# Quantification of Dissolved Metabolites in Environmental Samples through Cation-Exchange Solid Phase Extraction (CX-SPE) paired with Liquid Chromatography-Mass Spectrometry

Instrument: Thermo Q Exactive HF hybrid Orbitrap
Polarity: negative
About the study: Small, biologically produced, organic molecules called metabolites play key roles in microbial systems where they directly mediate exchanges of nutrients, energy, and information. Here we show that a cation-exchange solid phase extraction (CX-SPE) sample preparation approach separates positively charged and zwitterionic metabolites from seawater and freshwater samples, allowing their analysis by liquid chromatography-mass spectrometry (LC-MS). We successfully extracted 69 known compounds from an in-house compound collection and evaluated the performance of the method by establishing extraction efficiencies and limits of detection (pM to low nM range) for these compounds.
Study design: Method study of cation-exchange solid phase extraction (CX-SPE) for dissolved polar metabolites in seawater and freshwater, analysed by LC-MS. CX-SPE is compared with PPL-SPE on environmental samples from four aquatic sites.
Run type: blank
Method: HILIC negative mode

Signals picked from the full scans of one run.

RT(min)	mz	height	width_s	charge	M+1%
13.47	286.891	4.4e4	85	-	-
13.48	238.998	8.7e4	18	-	-
13.52	146.009	4.5e4	9	-	-
13.53	122.035	2.7e5	7	-	-
13.53	124.051	2.3e5	82	-	-
13.53	108.019	1.6e5	6	-	-
13.55	144.056	1.3e5	28	-	-
13.55	164.082	7.7e4	32	-	-
13.55	196.062	7.0e4	13	-	-
13.55	211.074	6.1e4	14	-	-
13.55	122.071	4.4e4	71	-	-
13.55	147.056	4.1e4	23	-	-
13.58	157.011	5.1e4	13	-	-
13.58	232.084	5.1e4	12	-	-
13.58	180.077	4.2e4	77	-	-
13.60	416.843	5.6e4	58	-	-
13.62	146.965	2.0e5	157	-	-
13.62	115.075	1.4e5	80	-	-
13.63	152.986	1.5e5	15	-	-
13.63	139.006	1.4e5	12	-	-
13.63	78.958	5.8e4	95	-	-
13.63	61.036	5.6e4	46	-	-
13.65	114.935	8.4e4	9	-	-
13.65	108.039	7.4e4	26	-	-
13.65	162.030	4.7e4	17	-	-
13.67	122.035	3.1e5	12	-	-
13.70	96.969	1.8e5	101	-	-
13.70	215.002	9.3e4	14	-	-
13.73	350.870	7.1e4	57	-	-
13.73	61.027	5.2e4	22	-	-
13.75	400.869	1.5e5	91	-	-
13.75	80.916	8.1e4	118	-	-
13.75	79.029	4.5e4	19	-	-
13.75	160.949	4.2e4	60	-	-
13.76	212.020	5.0e4	7	-	-
13.76	170.004	5.0e4	10	-	-
13.76	92.927	4.2e4	88	-	-
13.80	122.035	2.7e5	8	-	-
13.80	89.013	1.0e5	13	-	-
13.80	347.887	4.3e4	20	-	-
13.81	61.116	1.1e5	18	-	-
13.81	281.052	6.0e4	16	-	-
13.85	99.988	1.1e5	19	-	-
13.85	125.899	7.4e4	42	-	-
13.85	235.122	4.5e4	71	-	-
13.86	200.986	2.6e5	18	-	-
13.88	61.996	2.8e5	22	-	-
13.88	204.913	1.0e5	92	-	-
13.89	114.935	9.7e4	19	-	-
13.89	138.977	7.0e4	13	-	-
13.89	155.988	6.2e4	14	-	-
13.89	339.201	4.2e4	42	-	-
13.91	117.045	4.8e4	35	-	-
13.91	229.084	4.1e4	45	-	-
13.93	61.116	1.1e5	12	-	-
13.94	61.027	5.7e4	17	-	-
14.01	188.094	4.8e4	16	-	-
14.03	122.035	2.4e5	10	-	-
14.03	166.957	1.6e5	192	-	-
14.04	268.925	1.0e5	92	-	-
14.04	200.057	6.1e4	50	-	-
14.04	84.044	4.4e4	18	-	-
14.04	121.059	4.2e4	9	-	-
14.06	114.935	8.7e4	6	-	-
14.06	125.899	7.3e4	25	-	-
14.06	182.009	6.5e4	12	-	-
14.06	76.987	5.9e4	6	-	-
14.06	177.981	5.2e4	15	-	-
14.06	137.046	5.1e4	24	-	-
14.06	204.005	4.3e4	13	-	-
14.07	90.009	2.6e5	10	-	-
14.07	66.009	2.5e5	7	-	-
14.07	107.024	2.4e5	54	-	-
14.07	108.019	2.1e5	8	-	-
14.07	121.040	1.9e5	37	-	-
14.07	65.997	1.9e5	7	-	-
14.07	116.024	1.7e5	10	-	-
14.07	119.024	1.3e5	8	-	-
14.07	146.035	1.1e5	9	-	-
14.07	69.008	1.1e5	13	-	-
14.07	120.019	9.7e4	7	-	-
14.07	135.056	9.1e4	24	-	-
14.07	158.047	8.8e4	7	-	-
14.07	110.043	7.1e4	18	-	-
14.07	98.035	6.5e4	8	-	-
14.07	132.019	6.3e4	6	-	-
14.07	115.014	5.1e4	5	-	-
14.07	176.046	4.8e4	7	-	-
14.07	94.040	4.7e4	19	-	-
14.07	108.044	4.1e4	11	-	-
14.09	61.017	1.4e5	7	-	-
14.09	61.998	6.1e4	15	-	-
14.09	116.034	5.2e4	20	-	-
14.11	136.942	1.2e5	43	-	-
14.11	139.006	1.1e5	32	-	-
14.14	110.939	7.5e4	36	-	-
14.14	180.981	4.1e4	10	-	-
14.16	124.001	4.2e4	55	-	-
14.17	133.059	6.8e4	6	-	-
14.17	243.993	4.4e4	17	-	-
